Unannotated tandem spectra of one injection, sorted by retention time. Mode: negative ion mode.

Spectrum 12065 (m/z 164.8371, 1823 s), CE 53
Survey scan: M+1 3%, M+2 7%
Mass:
164.8379 129.1097 114.1256 53.2045 50.4962
Int.:
100 55 54 39 41

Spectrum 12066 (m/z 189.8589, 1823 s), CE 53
Mass:
118.8009 73.6559 64.5891 61.9881 57.4400
Int.:
88 82 100 91 71

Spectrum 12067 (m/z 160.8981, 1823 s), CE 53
Mass:
126.4085 98.2079 89.2527 70.3432 56.9681
Int.:
100 85 80 71 72

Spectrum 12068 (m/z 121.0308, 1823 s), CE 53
Mass:
121.0308 89.0454 80.6592 74.2622 69.2809 65.4913 55.4013 50.5767
Int.:
100 50 46 41 46 41 40 39

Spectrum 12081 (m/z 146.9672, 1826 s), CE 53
Mass:
61.9883
Int.:
100

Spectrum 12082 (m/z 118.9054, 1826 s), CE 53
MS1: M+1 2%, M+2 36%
Mass:
100.5151 92.7267 87.0450 71.1730 59.7961 59.6104 57.5168 55.2266
Int.:
100 92 86 93 86 82 81 77

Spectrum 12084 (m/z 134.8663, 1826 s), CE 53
Mass:
134.8667 129.1998 99.9267 99.7674 96.6200 87.3323 70.8418 65.7887 63.2770 57.4036
Int.:
100 24 36 24 23 22 26 24 21 28

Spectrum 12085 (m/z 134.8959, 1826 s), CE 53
Mass:
134.8959 99.9275 73.0873 62.8939
Int.:
100 31 25 22

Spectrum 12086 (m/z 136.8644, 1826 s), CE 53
Mass:
136.8638 100.0578 99.9263 91.9727 70.9104 66.0446
Int.:
100 79 82 88 91 85

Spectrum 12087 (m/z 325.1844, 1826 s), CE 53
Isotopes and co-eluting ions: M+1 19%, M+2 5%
Mass:
325.1821 210.9413 183.0124 163.1273 119.0516 91.9762 79.9577
Int.:
50 38 100 35 67 43 60

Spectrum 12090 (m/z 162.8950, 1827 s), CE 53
Mass:
116.8016 113.0249 111.9669 80.6616 52.6555 51.4803
Int.:
100 94 91 83 76 65

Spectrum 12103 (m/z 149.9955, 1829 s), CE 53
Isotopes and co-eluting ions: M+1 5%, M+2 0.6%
Mass:
149.9963 138.4066 106.0061 70.5146 61.8047 56.6096 56.5231 50.4850
Int.:
97 77 100 66 69 65 76 59

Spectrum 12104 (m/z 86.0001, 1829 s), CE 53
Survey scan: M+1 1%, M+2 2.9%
Mass:
86.0003 69.7344 61.6587 60.8278 52.4908
Int.:
100 25 24 24 26

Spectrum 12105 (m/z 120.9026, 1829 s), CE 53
Mass:
83.0673 55.1044 54.7032
Int.:
100 80 89

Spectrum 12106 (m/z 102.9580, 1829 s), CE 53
Mass:
90.4726 67.1744
Int.:
97 100

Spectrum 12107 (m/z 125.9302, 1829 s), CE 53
Mass:
125.9304 67.9563 58.9120 55.9354
Int.:
100 60 63 64

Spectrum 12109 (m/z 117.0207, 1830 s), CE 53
Mass:
99.9268 91.9734 89.9722 73.0297 68.9121 64.0184 59.0641
Int.:
100 13 13 16 12 12 11

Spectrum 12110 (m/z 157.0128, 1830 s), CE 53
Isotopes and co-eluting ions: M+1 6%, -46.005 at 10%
Mass:
155.1093 89.0250 72.9419 69.5636
Int.:
63 100 53 42

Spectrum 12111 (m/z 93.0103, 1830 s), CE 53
Mass:
93.0100 65.0142 51.9150
Int.:
100 68 45

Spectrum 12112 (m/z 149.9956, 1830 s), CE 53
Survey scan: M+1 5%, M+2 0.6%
Mass:
90.7428 89.9132 86.5522 83.1590 81.3739 74.8569 73.0714
Int.:
85 85 99 100 83 80 96

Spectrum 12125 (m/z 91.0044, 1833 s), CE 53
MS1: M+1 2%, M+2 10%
Mass:
88.5144 79.8656 52.2264 52.0550
Int.:
100 95 85 86

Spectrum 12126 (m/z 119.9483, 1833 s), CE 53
Mass:
72.7867 68.4012 61.9883
Int.:
3 3 100

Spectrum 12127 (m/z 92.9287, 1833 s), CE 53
Mass:
92.9287 89.0688 65.0144
Int.:
98 63 100

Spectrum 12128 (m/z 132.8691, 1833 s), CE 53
Mass:
132.8691 86.8802 67.0960 64.9234
Int.:
100 31 24 26

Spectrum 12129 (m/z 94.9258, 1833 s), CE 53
Mass:
94.9261 64.3250
Int.:
100 80

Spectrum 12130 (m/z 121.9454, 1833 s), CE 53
Mass:
108.5184 99.2766 71.0321 61.9882 59.7917
Int.:
12 10 9 100 11

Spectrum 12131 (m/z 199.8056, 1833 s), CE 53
Mass:
164.8372 162.8402 106.3383 100.2498 91.2052 59.5856
Int.:
100 88 56 55 56 55

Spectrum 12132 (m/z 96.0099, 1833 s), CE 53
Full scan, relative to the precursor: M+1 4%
Mass:
68.0141 67.4541 66.1175 61.7885 59.5703 50.0033
Int.:
100 46 48 55 50 58

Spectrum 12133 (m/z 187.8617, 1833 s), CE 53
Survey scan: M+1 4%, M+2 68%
Mass:
177.1352 141.8699 127.8835 61.9884
Int.:
53 100 54 77

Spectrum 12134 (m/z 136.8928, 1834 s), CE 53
Mass:
86.4566 75.6355 53.7347 52.7982 52.7474
Int.:
100 93 75 71 77

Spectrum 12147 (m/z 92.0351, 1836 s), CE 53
Mass:
92.0349 66.4662 53.0612
Int.:
100 20 17

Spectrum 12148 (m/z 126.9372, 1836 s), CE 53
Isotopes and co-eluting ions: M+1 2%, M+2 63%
Mass:
111.9110 104.2744 96.7108 95.8090 95.5089 82.9466 66.6124 66.3517 61.6552 60.0197
Int.:
21 20 18 22 21 100 20 18 22 19

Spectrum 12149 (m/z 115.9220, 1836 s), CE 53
Mass:
85.6397 67.6915 59.9996 54.4923
Int.:
100 85 95 88

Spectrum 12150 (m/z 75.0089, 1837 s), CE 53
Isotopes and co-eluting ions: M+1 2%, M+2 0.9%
Mass:
75.0089 72.8941 71.8805 64.3639 64.3362 59.4567 58.2337 56.2806 54.4956 54.3289
Int.:
100 18 17 16 17 17 17 17 17 17

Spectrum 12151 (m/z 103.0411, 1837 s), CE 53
Mass:
61.5875
Int.:
100

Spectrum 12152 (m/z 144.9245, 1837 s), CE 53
Mass:
95.9433 91.1931 90.1604 57.6978 54.0543
Int.:
100 94 93 93 89

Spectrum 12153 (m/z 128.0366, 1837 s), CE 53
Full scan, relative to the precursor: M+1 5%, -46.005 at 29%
Mass:
99.3018 88.6807 86.5241 76.5970 66.7317 57.7097
Int.:
86 100 89 90 91 77

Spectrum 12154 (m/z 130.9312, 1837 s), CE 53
Mass:
87.6443 85.4841 73.8616 63.7393
Int.:
100 87 88 88

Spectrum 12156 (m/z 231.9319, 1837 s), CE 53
Mass:
99.4503 91.9750 50.4097
Int.:
79 100 85

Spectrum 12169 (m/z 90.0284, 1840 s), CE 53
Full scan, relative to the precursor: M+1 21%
Mass:
90.0285 56.9482 52.6613 52.6561 50.3154
Int.:
100 22 19 18 20

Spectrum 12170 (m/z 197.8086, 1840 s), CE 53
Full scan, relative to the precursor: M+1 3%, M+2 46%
Mass:
197.8093 162.8402 126.0305 68.9132
Int.:
70 100 40 38

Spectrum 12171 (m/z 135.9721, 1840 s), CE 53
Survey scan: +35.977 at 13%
Mass:
75.9484 66.0828 64.0225 54.0604
Int.:
100 79 85 70

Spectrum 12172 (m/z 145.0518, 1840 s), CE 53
Mass:
91.9741 83.0508 68.4763 65.9764 61.2375 57.4375
Int.:
98 100 94 87 76 86

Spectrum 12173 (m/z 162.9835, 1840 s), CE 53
Mass:
161.3836 124.4862 75.2506 57.0679 54.5196
Int.:
85 100 82 74 70

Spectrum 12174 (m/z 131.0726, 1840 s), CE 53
Mass:
89.7073 68.4565 58.6426
Int.:
93 82 100

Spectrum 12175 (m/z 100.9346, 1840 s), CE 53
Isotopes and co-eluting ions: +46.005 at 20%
Mass:
100.9345 88.9947 71.4678
Int.:
100 83 77

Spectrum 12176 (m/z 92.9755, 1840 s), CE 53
Mass:
65.9985 65.0145
Int.:
89 100

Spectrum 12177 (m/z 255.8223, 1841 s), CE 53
Mass:
201.1642 183.7945 172.2881 138.8822 112.5761 93.7736 92.3728 91.5185 72.7051 57.6466
Int.:
100 89 100 83 85 89 76 81 92 75

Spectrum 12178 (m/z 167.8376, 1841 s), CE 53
Mass:
132.8685 75.8883 54.6454 50.9633
Int.:
100 43 41 38

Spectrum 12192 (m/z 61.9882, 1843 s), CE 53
Mass:
61.9883
Int.:
100

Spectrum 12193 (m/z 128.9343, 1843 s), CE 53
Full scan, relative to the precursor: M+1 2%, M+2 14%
Mass:
108.6188 86.8473 84.9437 58.4378 55.2854
Int.:
46 53 100 58 43

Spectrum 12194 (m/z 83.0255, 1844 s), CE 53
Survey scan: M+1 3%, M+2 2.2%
Mass:
83.0255 76.4112 54.4811 54.2721 52.3979 50.3859
Int.:
100 40 36 31 34 33

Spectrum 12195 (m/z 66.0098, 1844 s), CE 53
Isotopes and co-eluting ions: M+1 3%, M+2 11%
Mass:
66.0097 57.4971
Int.:
100 5

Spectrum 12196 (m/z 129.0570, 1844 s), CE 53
Mass:
99.9262 84.9436 60.9761 51.0266
Int.:
33 100 34 29

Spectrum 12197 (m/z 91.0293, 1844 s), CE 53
Mass:
77.8656 76.4845 51.3936
Int.:
100 100 99

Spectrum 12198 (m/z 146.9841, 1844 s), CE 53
Mass:
61.9882
Int.:
100

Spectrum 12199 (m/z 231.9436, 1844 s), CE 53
Mass:
145.3163 118.2804 114.7539 95.5211 82.5959 81.6068 70.4289 53.1606
Int.:
100 95 83 88 89 89 79 79

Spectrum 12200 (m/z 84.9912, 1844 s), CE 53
Mass:
78.1739 77.2113 76.3109 63.6624 63.6422 63.5462 50.5872
Int.:
98 100 83 79 76 85 72

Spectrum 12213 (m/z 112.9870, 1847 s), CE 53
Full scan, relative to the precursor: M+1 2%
Mass:
109.5393 100.3899 94.2605 94.1948 68.9957 67.6293 51.3257
Int.:
9 9 8 8 100 7 9

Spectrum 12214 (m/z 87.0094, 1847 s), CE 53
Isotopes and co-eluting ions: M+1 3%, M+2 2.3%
Mass:
75.0049 69.2773 66.6345
Int.:
100 90 91

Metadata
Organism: Rattus norvegicus
Instrument: Thermo Q Exactive Orbitrap
Preparation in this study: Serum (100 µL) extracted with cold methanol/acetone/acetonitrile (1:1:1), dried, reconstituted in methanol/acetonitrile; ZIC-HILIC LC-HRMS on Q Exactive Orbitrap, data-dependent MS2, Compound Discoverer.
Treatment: fluoxetine
Material: serum
Health: control (group housed)
Dose: 15 mg/kg/day
Time: 3 weeks treatment
Title: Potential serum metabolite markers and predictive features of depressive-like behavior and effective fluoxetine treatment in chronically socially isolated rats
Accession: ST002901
